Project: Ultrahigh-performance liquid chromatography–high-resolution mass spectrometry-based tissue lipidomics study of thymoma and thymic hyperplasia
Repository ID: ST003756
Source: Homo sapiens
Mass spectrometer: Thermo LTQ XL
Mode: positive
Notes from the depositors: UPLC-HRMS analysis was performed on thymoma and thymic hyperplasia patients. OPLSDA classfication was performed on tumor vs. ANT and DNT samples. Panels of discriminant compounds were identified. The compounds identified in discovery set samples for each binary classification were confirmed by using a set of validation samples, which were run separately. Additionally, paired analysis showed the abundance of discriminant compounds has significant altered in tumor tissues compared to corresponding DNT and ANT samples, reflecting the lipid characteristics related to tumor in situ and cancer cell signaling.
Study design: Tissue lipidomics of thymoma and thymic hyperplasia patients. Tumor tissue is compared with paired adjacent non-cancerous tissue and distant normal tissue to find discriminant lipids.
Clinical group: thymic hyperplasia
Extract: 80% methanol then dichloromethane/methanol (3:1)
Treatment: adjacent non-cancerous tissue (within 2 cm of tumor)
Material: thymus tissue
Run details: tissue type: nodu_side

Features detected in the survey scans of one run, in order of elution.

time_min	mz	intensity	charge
10.15	429.342	1.7e3	-
10.15	384.388	1.6e3	-
10.17	550.628	1.9e3	-
10.17	875.576	1.6e3	-
10.19	319.304	1.5e3	-
10.21	111.055	3.3e3	-
10.21	339.337	2.4e3	-
10.21	265.144	2.1e3	-
10.21	213.019	2.0e3	-
10.22	216.160	2.1e3	-
10.22	471.451	2.0e3	-
10.22	370.295	1.6e3	-
10.22	116.126	1.6e3	-
10.24	273.494	2.7e3	-
10.24	298.347	2.3e3	-
10.24	146.081	2.1e3	-
10.24	239.147	2.0e3	-
10.24	322.238	1.6e3	-
10.24	241.541	1.5e3	-
10.24	237.087	1.5e3	-
10.26	200.087	5.0e3	-
10.26	429.367	2.5e3	-
10.26	105.042	2.3e3	-
10.26	163.133	1.5e3	-
10.26	158.096	1.4e3	-
10.28	190.106	2.2e3	-
10.28	738.623	2.0e3	-
10.28	684.202	1.9e3	-
10.28	369.428	1.8e3	-
10.28	429.449	1.5e3	-
10.29	338.334	5.6e3	-
10.29	339.327	2.6e3	-
10.29	132.113	2.0e3	-
10.29	213.160	1.7e3	-
10.29	787.524	1.6e3	-
10.29	147.055	1.5e3	-
10.31	178.037	3.9e3	-
10.31	302.306	2.6e3	-
10.31	428.384	2.4e3	-
10.31	145.108	2.3e3	-
10.31	112.095	1.6e3	-
10.31	570.420	1.5e3	-
10.31	919.600	1.5e3	-
10.31	139.086	1.4e3	-
10.33	200.084	3.6e3	-
10.33	256.264	3.3e3	-
10.35	124.058	2.4e3	-
10.35	482.368	1.6e3	-
10.35	137.071	1.5e3	-
10.35	150.113	1.5e3	-
10.37	429.367	3.5e3	-
10.37	966.137	2.5e3	-
10.37	127.123	1.7e3	-
10.37	498.463	1.7e3	-
10.37	860.900	1.5e3	-
10.37	373.342	1.4e3	-
10.39	768.689	1.6e3	-
10.39	318.943	1.6e3	-
10.39	131.162	1.5e3	-
10.40	384.324	4.7e3	-
10.40	338.318	2.3e3	-
10.40	282.222	1.7e3	-
10.40	391.274	1.5e3	-
10.40	105.042	1.5e3	-
10.40	297.243	1.5e3	-
10.42	429.433	4.0e3	-
10.42	384.373	3.9e3	-
10.42	458.402	2.0e3	-
10.42	224.956	2.0e3	-
10.42	296.259	1.9e3	-
10.42	239.150	1.9e3	-
10.42	455.420	1.9e3	-
10.42	398.986	1.7e3	-
10.42	198.135	1.6e3	-
10.42	408.336	1.5e3	-
10.42	163.133	1.4e3	-
10.44	198.216	6.7e3	-
10.44	159.113	1.5e3	-
10.46	522.596	4.2e3	-
10.46	384.382	1.6e3	-
10.48	429.424	6.1e3	-
10.48	200.091	2.7e3	-
10.48	780.633	1.6e3	-
10.48	227.071	1.4e3	-
10.49	144.982	2.2e3	-
10.49	355.368	1.8e3	-
10.49	128.107	1.6e3	-
10.51	339.333	2.6e3	-
10.51	138.092	1.9e3	-
10.51	330.928	1.9e3	-
10.51	160.133	1.6e3	-
10.51	373.343	1.4e3	-
10.53	200.089	5.0e3	-
10.53	151.096	3.2e3	-
10.53	384.401	2.6e3	-
10.53	161.108	2.5e3	-
10.53	432.279	2.2e3	-
10.53	425.373	2.1e3	-
10.53	464.373	1.8e3	-
10.53	334.908	1.8e3	-
10.53	426.321	1.6e3	-
10.53	204.123	1.6e3	-
10.53	220.935	1.5e3	-
10.55	105.070	2.5e3	-
10.55	315.483	1.5e3	-
10.57	175.164	5.7e3	-
10.57	102.131	4.6e3	-
10.57	338.334	3.7e3	-
10.57	212.149	3.4e3	-
10.57	139.058	1.7e3	-
10.59	186.149	2.4e3	-
10.59	618.343	1.8e3	-
10.59	139.086	1.6e3	-
10.59	494.430	1.4e3	-
10.60	384.327	4.6e3	-
10.60	185.165	2.7e3	-
10.60	966.160	2.6e3	-
10.60	523.601	1.6e3	-
10.60	325.065	1.5e3	-
10.62	429.444	2.3e3	-
10.62	110.008	1.9e3	-
10.62	370.295	1.5e3	-
10.62	198.296	1.5e3	-
10.64	428.394	2.8e3	-
10.64	198.134	1.7e3	-
10.64	188.128	1.6e3	-
10.66	144.138	2.7e3	-
10.66	160.181	2.2e3	-
10.66	200.093	1.7e3	-
10.66	179.064	1.6e3	-
10.66	526.393	1.6e3	-
10.68	144.102	6.3e3	-
10.68	121.120	2.2e3	-
10.68	145.108	2.1e3	-
10.68	257.109	2.0e3	-
10.68	663.452	1.9e3	-
10.68	197.129	1.9e3	-
10.68	159.113	1.8e3	-
10.68	191.023	1.6e3	-
10.68	156.102	1.5e3	-
10.68	158.097	1.5e3	-
10.69	596.597	1.9e3	-
10.69	172.097	1.5e3	-
10.69	444.423	1.5e3	-
10.71	200.084	4.0e3	-
10.71	282.222	1.4e3	-
10.75	385.362	2.7e3	-
10.75	270.316	1.4e3	-
10.77	270.207	3.0e3	-
10.77	151.096	2.7e3	-
10.77	216.160	1.9e3	-
10.77	476.306	1.8e3	-
10.77	172.076	1.7e3	-
10.77	283.839	1.5e3	-
10.77	177.037	1.5e3	-
10.77	103.124	1.4e3	-
10.78	429.378	4.0e3	-
10.78	428.385	3.1e3	-
10.78	114.110	2.0e3	-
10.78	384.313	1.9e3	-
10.78	197.027	1.7e3	-
10.78	142.050	1.6e3	-
10.80	198.215	6.9e3	-
10.80	384.366	3.9e3	-
10.80	790.558	3.4e3	-
10.80	156.150	2.8e3	-
10.80	112.095	2.0e3	-
10.80	428.340	1.9e3	-
10.80	239.150	1.5e3	-
10.80	175.090	1.4e3	-
10.82	198.214	6.5e3	-
10.82	198.124	2.8e3	-
10.82	124.087	2.0e3	-
10.82	322.238	1.7e3	-
10.82	170.118	1.5e3	-
10.84	429.434	3.3e3	-
10.84	432.279	1.9e3	-
10.84	241.531	1.6e3	-
10.84	101.071	1.5e3	-
10.86	312.931	1.6e3	-
10.86	179.064	1.5e3	-
10.88	106.992	1.4e3	-
10.89	296.259	1.6e3	-
10.89	114.055	1.5e3	-
10.89	388.953	1.4e3	-
10.91	429.421	6.9e3	-
10.91	152.071	4.0e3	-
10.91	151.061	3.0e3	-
10.91	204.123	1.5e3	-
10.91	890.250	1.5e3	-
10.91	200.165	1.4e3	-
10.91	520.332	1.4e3	-
10.93	200.085	5.8e3	-
10.93	338.328	4.7e3	-
10.93	432.414	1.8e3	-
10.93	159.149	1.7e3	-
10.93	494.565	1.6e3	-
10.95	331.340	2.7e3	-
10.95	257.109	1.6e3	-
10.95	258.170	1.5e3	-
10.95	272.259	1.4e3	-
10.97	504.382	2.5e3	-
10.97	144.066	2.3e3	-
10.97	328.285	1.5e3	-
10.98	476.307	1.8e3	-
10.98	431.419	1.7e3	-
11.00	198.216	6.8e3	-
11.00	660.640	2.6e3	-
11.00	330.264	2.4e3	-
11.00	274.258	2.1e3	-
11.00	315.469	1.6e3	-
11.00	160.133	1.5e3	-
11.00	355.368	1.4e3	-
11.02	429.386	5.2e3	-
11.02	438.348	1.6e3	-
11.02	224.956	1.4e3	-
11.04	428.393	2.4e3	-
11.06	596.596	1.8e3	-
11.06	326.378	1.8e3	-
11.06	526.395	1.7e3	-
11.08	168.123	4.5e3	-
11.08	386.360	2.6e3	-
11.08	339.327	1.7e3	-
11.08	371.316	1.6e3	-
11.09	200.082	3.7e3	-
11.09	273.494	2.8e3	-
11.09	144.081	2.1e3	-
11.09	336.312	2.1e3	-
11.09	738.625	1.5e3	-
11.09	334.908	1.5e3	-
11.09	875.574	1.4e3	-
11.11	146.118	2.6e3	-
11.11	216.160	2.2e3	-
11.11	124.058	1.6e3	-
11.13	168.016	3.4e3	-
11.13	488.393	1.9e3	-
11.13	457.444	1.8e3	-
11.13	384.386	1.8e3	-
11.13	429.344	1.7e3	-
11.13	145.108	1.7e3	-
11.13	432.414	1.7e3	-
11.13	378.989	1.6e3	-
11.15	144.138	2.4e3	-
11.15	241.528	1.8e3	-
11.15	112.095	1.4e3	-
11.17	275.278	5.4e3	-
11.17	385.362	2.6e3	-
11.17	487.039	1.8e3	-
11.17	213.018	1.7e3	-
11.17	142.086	1.5e3	-
11.18	161.071	3.3e3	-
11.18	128.070	2.6e3	-
11.18	684.203	1.8e3	-
11.20	385.340	4.2e3	-
11.20	471.378	2.1e3	-
11.20	618.314	1.8e3	-
11.20	284.207	1.5e3	-
11.22	200.084	5.0e3	-
11.22	598.575	2.6e3	-
11.22	339.336	2.3e3	-
11.22	391.273	1.7e3	-
11.22	204.123	1.4e3	-
11.24	966.099	2.8e3	-
11.24	114.110	1.8e3	-
11.24	298.347	1.7e3	-
11.26	429.447	1.8e3	-
11.26	177.030	1.6e3	-
11.26	220.935	1.5e3	-
11.26	179.064	1.4e3	-
11.27	429.379	6.0e3	-
11.27	429.436	3.4e3	-
11.27	257.110	2.0e3	-
11.27	163.133	2.0e3	-
11.27	239.148	2.0e3	-
11.27	191.023	1.6e3	-
11.29	428.392	3.1e3	-
11.29	158.118	2.9e3	-
11.29	344.228	2.3e3	-
11.29	618.302	1.7e3	-
11.29	432.279	1.6e3	-
11.29	370.295	1.6e3	-
11.29	383.338	1.4e3	-
11.31	338.319	2.5e3	-
11.31	270.316	2.1e3	-
11.31	388.253	2.0e3	-
11.31	352.321	1.7e3	-
11.31	610.623	1.5e3	-
11.33	393.291	2.5e3	-
11.33	384.384	1.8e3	-
11.33	144.066	1.5e3	-
11.35	200.088	4.3e3	-
11.35	339.331	2.3e3	-
11.35	416.373	2.0e3	-
11.35	137.071	1.6e3	-
11.36	384.330	4.8e3	-
11.36	384.381	2.1e3	-
11.36	160.133	1.8e3	-
11.36	504.381	1.6e3	-
11.36	230.124	1.6e3	-
11.36	287.961	1.5e3	-
11.38	192.138	2.8e3	-
11.38	334.112	2.8e3	-
11.38	240.181	2.1e3	-
11.40	200.086	5.2e3	-
11.42	431.418	2.2e3	-
11.42	318.943	1.9e3	-
11.42	846.224	1.9e3	-
11.42	328.285	1.5e3	-
11.44	429.422	6.7e3	-
11.44	436.349	3.8e3	-
11.44	137.107	2.1e3	-
11.44	319.304	2.0e3	-
11.44	139.058	1.9e3	-
11.44	132.113	1.5e3	-
11.44	472.446	1.4e3	-
11.46	146.081	2.9e3	-
11.46	890.249	1.8e3	-
11.46	476.306	1.5e3	-
11.47	152.947	2.6e3	-
11.47	875.578	1.7e3	-
11.47	243.989	1.7e3	-
11.47	791.564	1.5e3	-
11.49	198.218	6.8e3	-
11.49	231.971	3.7e3	-
11.49	338.336	2.9e3	-
11.49	339.334	2.6e3	-
11.49	172.076	1.6e3	-
11.49	398.987	1.6e3	-
11.49	860.564	1.6e3	-
11.51	384.365	4.2e3	-
11.51	548.407	2.0e3	-
11.51	295.004	1.7e3	-
11.53	221.060	4.4e3	-
11.53	147.055	2.0e3	-
11.53	618.280	1.7e3	-
11.53	315.451	1.6e3	-
11.53	158.081	1.6e3	-
11.53	334.908	1.4e3	-
11.55	338.329	4.4e3	-
11.55	200.087	3.9e3	-
11.55	429.360	3.5e3	-
11.55	526.394	1.4e3	-
11.56	125.071	4.8e3	-
11.56	384.325	4.6e3	-
11.56	160.181	2.5e3	-
11.56	103.124	1.5e3	-
11.56	171.092	1.5e3	-
11.58	151.096	3.1e3	-
11.58	430.398	2.6e3	-
11.58	430.395	2.3e3	-
11.58	458.403	2.1e3	-
11.58	444.423	1.9e3	-
11.58	179.064	1.9e3	-
11.58	114.110	1.7e3	-
11.58	664.455	1.5e3	-
11.60	110.008	2.1e3	-
11.60	220.935	1.7e3	-
11.60	287.961	1.6e3	-
11.62	141.113	5.0e3	-
11.62	156.138	2.6e3	-
11.62	425.373	1.9e3	-
11.62	155.129	1.7e3	-
11.64	200.083	5.4e3	-
11.64	256.176	3.8e3	-
11.64	800.329	2.8e3	-
11.64	681.493	2.6e3	-
11.64	298.347	2.3e3	-
11.64	428.384	2.2e3	-
11.64	301.126	2.2e3	-
11.64	780.634	1.8e3	-
11.64	504.380	1.7e3	-
11.64	339.326	1.7e3	-
11.64	282.222	1.6e3	-
11.64	139.058	1.6e3	-
11.64	163.133	1.5e3	-
11.64	461.272	1.5e3	-
11.64	326.378	1.5e3	-
11.65	391.273	2.0e3	-
11.65	112.095	1.6e3	-
11.67	384.394	1.7e3	-
11.67	158.081	1.5e3	-
11.67	255.945	1.4e3	-
11.71	338.330	6.2e3	-
11.71	385.362	2.3e3	-
11.71	488.394	2.0e3	-
11.71	315.447	2.0e3	-
11.71	237.097	2.0e3	-
11.71	185.173	1.9e3	-
11.71	429.451	1.8e3	-
11.71	285.014	1.7e3	-
11.71	241.517	1.6e3	-
11.71	424.301	1.4e3	-
11.71	829.531	1.4e3	-
11.73	325.220	1.6e3	-
11.73	137.071	1.5e3	-
11.74	966.048	2.8e3	-
11.74	127.086	2.4e3	-
11.74	384.386	2.1e3	-
11.74	330.928	1.7e3	-
11.76	384.372	4.2e3	1
